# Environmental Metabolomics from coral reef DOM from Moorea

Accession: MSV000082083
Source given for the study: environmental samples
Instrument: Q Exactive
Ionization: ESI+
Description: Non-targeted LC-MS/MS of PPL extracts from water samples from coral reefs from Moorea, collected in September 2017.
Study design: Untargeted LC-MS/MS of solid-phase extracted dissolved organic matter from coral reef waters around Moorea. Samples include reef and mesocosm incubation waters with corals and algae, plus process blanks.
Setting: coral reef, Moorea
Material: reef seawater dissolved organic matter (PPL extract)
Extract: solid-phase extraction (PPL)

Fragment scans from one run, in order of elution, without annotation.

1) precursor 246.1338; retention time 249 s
Ion m/z  Int. (%)
119.0857  4
147.0806  41
165.0912  100
175.0756  3
193.0862  30
211.0967  45

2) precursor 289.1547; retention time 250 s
Ion m/z  Int. (%)
83.0494  5
86.0966  15
93.0700  6
95.0853  5
105.0699  5
107.0857  5
119.0861  5
123.0806  5
137.0597  5
146.1176  11
242.1057  9
257.1288  26
271.1108  5
289.1548  100

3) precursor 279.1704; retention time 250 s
Ion m/z  Int. (%)
86.0966  5
117.0545  3
120.0809  100
229.1342  8
241.2018  3
247.1102  4
247.1472  4
261.1223  3
262.1068  3
279.1710  79

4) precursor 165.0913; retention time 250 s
Ion m/z  Int. (%)
91.0543  13
105.0700  6
109.1013  3
117.0701  4
119.0857  39
137.0962  3
147.0806  100
165.0911  32

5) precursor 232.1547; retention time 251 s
Ion m/z  Int. (%)
81.0701  4
111.0442  6
137.0599  100
161.0963  5
179.1069  28
197.1174  45

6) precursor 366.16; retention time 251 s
Ion m/z  Int. (%)
169.0497  5
214.0866  4
242.0815  12
256.0968  5
260.0916  5
274.1074  50
284.0917  6
288.1230  26
302.1021  21
316.1181  69
334.1285  83
348.1456  10
349.1309  5
366.1550  100

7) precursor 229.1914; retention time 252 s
Ion m/z  Int. (%)
86.0602  5
100.1122  82
117.1388  4
123.0806  3
137.0600  5
151.0756  5
156.1386  51
169.0863  7
173.1651  100
179.0708  4
211.1807  5
229.1914  37

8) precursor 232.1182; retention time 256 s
Ion m/z  Int. (%)
137.0599  100
183.0654  16
197.0811  24

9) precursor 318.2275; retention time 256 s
Ion m/z  Int. (%)
99.0442  100
117.0548  25
318.2312  36

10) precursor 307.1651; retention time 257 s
Ion m/z  Int. (%)
85.0287  12
87.0443  7
99.0443  4
121.0286  4
127.0390  4
165.0549  5
169.0502  4
257.1293  6
258.1131  3
261.1265  3
275.1393  21
289.1547  32
290.1387  4
307.1656  100

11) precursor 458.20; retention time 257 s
Ion m/z  Int. (%)
86.0965  47
331.1174  46
345.0999  45
345.1303  47
359.1509  66
363.1063  57
377.1207  85
395.1294  63
405.1169  66
405.1630  82
423.1278  100
423.1684  76
441.1316  65
447.3489  51

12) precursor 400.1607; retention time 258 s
Ion m/z  Int. (%)
204.1025  15
262.1077  35
318.0975  47
319.1179  20
322.1290  24
336.1083  37
337.1289  19
347.1126  20
347.1499  18
350.1241  100
365.1234  37
365.1609  18
368.1346  93
383.1310  25

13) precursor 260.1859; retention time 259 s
Ion m/z  Int. (%)
99.0442  100
201.1123  10
260.1870  24

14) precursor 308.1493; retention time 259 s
Ion m/z  Int. (%)
202.1225  4
216.1022  5
230.1178  30
244.0972  3
258.1125  7
262.1438  10
276.1227  13
290.1387  100
308.1492  74

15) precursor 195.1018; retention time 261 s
Ion m/z  Int. (%)
79.0545  4
81.0701  11
93.0700  3
107.0856  5
109.0649  8
121.0649  4
121.1012  4
135.0442  3
135.0805  8
137.0599  100
149.0963  11
177.0907  7
195.1011  8

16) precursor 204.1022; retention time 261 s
Ion m/z  Int. (%)
75.0444  19
130.0652  100
204.1022  52

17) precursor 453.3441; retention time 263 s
Ion m/z  Int. (%)
96.0809  13
113.1074  6
114.0915  34
208.1811  3
209.1651  39
226.1917  12
227.1757  5
228.1596  11
321.2649  3
322.2490  39
339.2757  4
340.2601  6
435.3335  72
453.3440  100

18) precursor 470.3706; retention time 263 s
Ion m/z  Int. (%)
96.0810  5
114.0915  14
209.1652  18
226.1917  7
228.1599  6
322.2493  23
340.2594  3
417.1584  3
435.1789  3
435.3336  49
453.3441  100

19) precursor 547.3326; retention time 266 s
Ion m/z  Int. (%)
87.0442  11
89.0599  100
131.0704  3
133.0861  57
177.1124  12

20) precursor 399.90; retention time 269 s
Ion m/z  Int. (%)
134.0602  3
185.9677  4
212.9787  25
255.9731  7
260.9647  11
322.8565  4
339.8835  100
340.8674  28
350.8515  4
382.8778  8
399.9045  8

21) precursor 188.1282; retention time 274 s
Ion m/z  Int. (%)
83.0857  66
86.0966  24
93.0700  7
110.0965  8
111.0806  71
128.0707  10
128.1071  47
138.0914  16
139.0755  100
146.1176  6
156.1022  97
157.0861  23
170.1176  9
174.1127  46

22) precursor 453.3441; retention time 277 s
Ion m/z  Int. (%)
83.0857  3
100.1121  39
111.0441  3
128.0706  4
139.0866  5
182.1541  12
209.1650  38
210.1490  33
226.1916  14
228.1595  3
326.2800  6
336.2282  11
435.3334  36
453.3439  100

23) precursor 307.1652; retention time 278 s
Ion m/z  Int. (%)
85.0286  13
150.0916  17
174.0916  9
202.0865  11
202.1099  18
202.1242  7
219.1137  60
220.1208  13
247.1437  8
262.1438  12
275.1391  34
289.1505  9
290.1384  14
307.1647  100

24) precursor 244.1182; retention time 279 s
Ion m/z  Int. (%)
107.0856  7
135.0805  19
139.0754  11
163.0755  48
167.0704  100
191.0703  18
209.0810  22
227.0916  52

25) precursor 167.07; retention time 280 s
Ion m/z  Int. (%)
84.9599  66
91.0544  24
93.0700  92
95.0857  43
102.9705  13
105.0700  19
107.0857  21
111.0443  30
111.0806  65
121.0649  100
123.0806  27
139.0755  96
149.0599  53
167.0705  47

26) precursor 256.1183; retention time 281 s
Ion m/z  Int. (%)
122.0602  3
136.0759  6
164.0708  11
192.0657  38
196.0970  25
224.0921  100
256.1169  6

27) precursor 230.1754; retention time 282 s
Ion m/z  Int. (%)
112.1121  30
130.1227  35
174.1126  100
230.1753  33

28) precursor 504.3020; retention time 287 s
Ion m/z  Int. (%)
87.0442  6
89.0599  41
117.0548  100
133.0861  33
161.0813  12
177.1125  10

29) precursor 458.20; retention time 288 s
Ion m/z  Int. (%)
111.0442  83
299.1283  52
327.1233  61
331.1187  55
345.1338  87
363.1097  65
363.1443  74
377.1642  83
387.1440  57
395.1305  66
405.1599  93
423.1251  70
423.1747  100
447.3465  53

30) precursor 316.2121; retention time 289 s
Ion m/z  Int. (%)
81.0701  47
95.0856  16
99.0442  76
99.0805  52
113.0962  13
158.1178  3
159.0654  3
257.1386  15
298.2021  3
316.2127  100
